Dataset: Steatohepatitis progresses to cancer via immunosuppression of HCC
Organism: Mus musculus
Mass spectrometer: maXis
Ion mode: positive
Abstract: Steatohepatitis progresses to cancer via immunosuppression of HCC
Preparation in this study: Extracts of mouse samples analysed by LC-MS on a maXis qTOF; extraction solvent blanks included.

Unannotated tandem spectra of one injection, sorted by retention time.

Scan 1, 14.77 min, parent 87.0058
peak_mz,relative abundance
75.0125,47
77.0029,44
84.0093,37
85.0077,100
87.0089,93

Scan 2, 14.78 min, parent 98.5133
peak_mz,relative abundance
78.0014,6
84.9538,1
86.0079,14
87.0060,100
87.0901,1
87.1247,1
88.0083,2
88.9540,1
89.0031,1
90.0104,3
90.9478,5
95.0122,6
96.0108,84
97.0107,6

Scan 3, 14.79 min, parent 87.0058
peak_mz,relative abundance
74.9765,23
77.0020,30
84.0194,66
87.0040,100

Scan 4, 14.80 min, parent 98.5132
peak_mz,relative abundance
74.9993,1
77.9763,1
78.0013,6
82.9973,4
86.0074,9
86.9011,1
87.0055,100
88.0059,2
90.0081,2
90.9486,9
95.0131,5
95.0546,1
96.0101,84
97.0091,8

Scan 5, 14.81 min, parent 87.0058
peak_mz,relative abundance
77.0038,100
77.9977,25
79.9447,18
82.9874,23
84.0154,59
87.0073,64

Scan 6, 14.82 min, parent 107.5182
peak_mz,relative abundance
77.0035,20
82.0002,10
84.0165,21
86.0076,81
86.9692,10
87.0063,100
93.0217,42
94.9518,9
95.0138,78
96.0116,23
97.9581,21
99.0208,7
104.0155,8

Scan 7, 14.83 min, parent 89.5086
peak_mz,relative abundance
78.0009,9
86.0085,8
87.0058,100

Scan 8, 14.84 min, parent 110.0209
peak_mz,relative abundance
78.0008,11
82.9989,2
86.0084,7
87.0059,100
88.0070,3
90.0101,2
90.9485,2
95.0125,4
96.0106,62
97.0105,3
98.0156,8
99.0147,40
99.9491,4
100.0138,2
105.0165,7
106.0168,2
108.0195,4
110.0202,3

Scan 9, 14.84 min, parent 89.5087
peak_mz,relative abundance
78.0012,8
86.0085,11
87.0058,100
88.0065,2

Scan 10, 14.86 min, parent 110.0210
peak_mz,relative abundance
78.0010,11
82.9982,1
86.0082,8
87.0061,100
88.0066,3
95.0131,6
96.0110,68
97.0124,3
98.0159,10
99.0145,42
99.9487,4
100.0136,2
105.0157,7
106.0165,2
107.0202,1
108.0199,5
110.0209,3

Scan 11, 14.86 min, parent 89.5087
peak_mz,relative abundance
77.0026,2
78.0009,8
86.0081,7
87.0057,100
88.0078,2

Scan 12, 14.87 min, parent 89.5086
peak_mz,relative abundance
78.0009,8
86.0086,10
87.0059,100
88.0056,3

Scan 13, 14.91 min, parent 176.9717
peak_mz,relative abundance
84.9602,17
91.0558,19
100.9915,36
105.0732,15
114.9744,32
130.9996,100
131.9976,23
135.9452,18
137.1185,15
149.0135,64
153.9675,22
155.9730,16
158.9630,50
162.9689,16
163.9993,17
164.9613,18
167.0254,26
176.9739,93

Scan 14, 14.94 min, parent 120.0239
peak_mz,relative abundance
89.9639,9
103.9569,10
108.0157,100
108.9653,16
111.9692,41
112.9675,8
113.9404,9
113.9664,25
115.9642,9
117.0134,19

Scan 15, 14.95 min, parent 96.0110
peak_mz,relative abundance
74.9422,1
77.0049,1
78.0015,14
82.9822,1
84.0157,1
86.0079,23
87.0059,100
90.9481,5
96.0105,46

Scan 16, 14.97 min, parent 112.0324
peak_mz,relative abundance
78.0011,11
87.0062,100
88.0067,9
88.9544,2
90.9491,11
93.0201,2
96.0108,48
97.0112,16
98.0089,3
99.0150,12
99.9497,6
100.9460,3
105.0172,3
106.0164,7
107.0141,2
108.0198,1
108.9585,2
112.0288,2

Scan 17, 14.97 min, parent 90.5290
peak_mz,relative abundance
78.0018,6
79.0101,1
79.0213,4
81.9380,1
86.0075,6
87.0060,100
88.0076,3
88.0257,5
88.9548,1
89.0034,6

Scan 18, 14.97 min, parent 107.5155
peak_mz,relative abundance
77.0032,3
78.0009,10
84.0119,2
86.0088,14
87.0061,100
88.9577,1
89.0168,2
89.9390,1
90.9499,4
93.0232,3
96.0109,41
99.0146,3
99.9494,7
102.0265,1
102.9888,1
104.0178,1
105.0162,4
105.9382,4

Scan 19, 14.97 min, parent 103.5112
peak_mz,relative abundance
76.9325,15
77.0434,8
79.0198,78
81.0208,22
84.9409,8
84.9615,14
88.0248,100
90.0171,10
93.0226,17
97.0298,13
100.0320,13

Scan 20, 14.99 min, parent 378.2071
peak_mz,relative abundance
130.9695,13
144.9920,18
150.9864,21
178.0245,13
237.0492,13
239.0442,13
243.8587,13
277.9035,14
334.1527,16
334.8539,15
334.9194,17
335.1618,73
336.1725,26
337.1830,22
341.1858,16
341.8985,13
355.1923,100
356.1923,36

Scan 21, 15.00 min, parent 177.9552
peak_mz,relative abundance
91.0569,37
110.0745,14
114.9721,20
119.0535,15
128.9502,54
131.0021,89
135.9473,29
139.9620,30
141.9587,22
147.9665,18
149.0108,100
157.9712,17
158.9612,71
159.9509,36
165.0597,14
165.0958,15
167.0217,28
176.0002,15
